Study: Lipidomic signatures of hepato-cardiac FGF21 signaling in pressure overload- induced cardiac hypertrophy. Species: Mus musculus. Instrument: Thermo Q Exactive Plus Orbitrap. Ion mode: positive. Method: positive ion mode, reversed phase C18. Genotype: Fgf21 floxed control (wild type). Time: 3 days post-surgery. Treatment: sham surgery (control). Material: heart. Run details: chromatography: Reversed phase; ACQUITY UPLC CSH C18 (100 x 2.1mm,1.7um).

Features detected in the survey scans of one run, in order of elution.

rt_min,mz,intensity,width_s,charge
10.56,842.604,8.7e4,20,1
10.58,846.598,5.0e5,13,1
10.58,820.524,1.9e5,24,1
10.58,641.515,9.6e4,10,-
10.58,778.061,7.6e4,11,-
10.60,686.573,1.1e6,11,1
10.60,700.588,3.9e5,10,1
10.60,768.589,3.0e5,24,-
10.60,313.273,2.5e5,11,1
10.60,195.123,1.6e5,10,-
10.60,685.551,1.4e5,8,1
10.60,728.620,7.0e4,8,-
10.62,663.497,1.2e6,8,1
10.62,679.470,3.7e5,9,-
10.62,856.582,1.7e5,44,1
10.62,742.635,1.5e5,10,1
10.64,171.185,9.4e5,262,-
10.64,769.593,1.3e5,24,-
10.66,169.170,1.0e6,185,-
10.66,676.528,3.5e5,14,1
10.66,214.228,1.4e5,208,-
10.68,741.556,3.1e5,9,1
10.68,212.212,2.0e5,333,-
10.68,768.636,2.0e5,15,1
10.68,173.201,1.4e5,193,-
10.68,873.618,8.6e4,16,-
10.69,371.280,1.4e5,10,2
10.69,851.619,7.7e4,21,-
10.69,239.225,7.0e4,39,-
10.70,660.558,2.9e5,9,1
10.70,195.123,1.5e5,9,-
10.70,665.513,1.1e5,8,1
10.72,688.590,6.9e4,7,-
10.73,872.614,1.5e5,18,-
10.73,225.209,1.5e5,38,-
10.75,211.193,1.1e5,39,-
10.77,754.576,3.5e5,13,1
10.77,822.540,1.3e5,10,1
10.77,804.553,9.3e4,14,-
10.79,800.558,6.8e5,12,1
10.79,473.265,1.2e5,44,1
10.81,865.679,9.0e4,12,-
10.81,784.575,7.1e4,7,-
10.83,578.551,2.5e5,9,1
10.83,560.540,1.5e5,9,1
10.84,711.568,1.8e5,11,1
10.86,689.512,5.1e5,12,1
10.86,705.486,1.9e5,12,1
10.88,712.588,6.1e5,10,1
10.88,726.604,2.6e5,10,1
10.88,768.652,9.4e4,10,1
10.89,684.557,1.8e6,10,1
10.89,339.289,1.1e5,14,-
10.90,770.606,1.6e6,19,1
10.90,804.592,1.1e5,15,1
10.92,816.551,1.8e6,12,1
10.92,796.622,1.3e6,20,1
10.92,838.533,3.0e5,12,1
10.92,881.674,2.4e5,12,-
10.93,832.527,1.5e5,12,1
10.93,747.638,1.3e5,11,1
10.93,852.621,7.4e4,9,-
10.95,724.525,3.0e5,14,1
10.95,1496.104,7.1e4,6,-
10.96,732.555,1.8e5,21,1
10.96,895.690,1.5e5,12,-
10.96,738.586,1.1e5,11,-
10.96,388.212,7.7e4,166,-
10.97,195.123,1.6e5,12,-
10.99,830.666,7.8e4,11,1
10.99,436.342,7.1e4,58,-
11.00,857.675,8.9e4,11,-
11.00,306.191,8.1e4,126,-
11.03,820.586,3.4e5,24,1
11.03,748.565,1.8e5,15,1
11.03,814.535,1.0e5,17,1
11.05,784.586,1.1e5,26,-
11.06,822.600,3.5e5,14,1
11.06,364.232,1.4e5,61,-
11.08,858.670,1.9e5,22,1
11.09,822.637,1.1e6,20,1
11.09,652.551,7.7e5,9,1
11.09,796.524,2.4e5,9,1
11.09,839.663,1.7e5,8,1
11.09,790.515,9.6e4,7,-
11.09,723.176,8.8e4,15,-
11.09,298.186,7.0e4,164,-
11.11,774.541,1.7e6,11,1
11.11,853.679,1.5e5,11,1
11.11,502.293,7.2e4,12,-
11.13,611.540,9.0e4,14,-
11.13,484.282,7.2e4,10,-
11.15,184.073,5.6e5,6,-
11.15,860.614,3.5e5,14,1
11.16,766.580,9.1e4,34,-
11.16,723.845,8.3e4,19,-
11.19,896.685,3.3e5,15,-
11.20,195.123,1.6e5,24,-
11.20,542.884,8.4e4,22,-
11.22,835.588,1.2e5,13,-
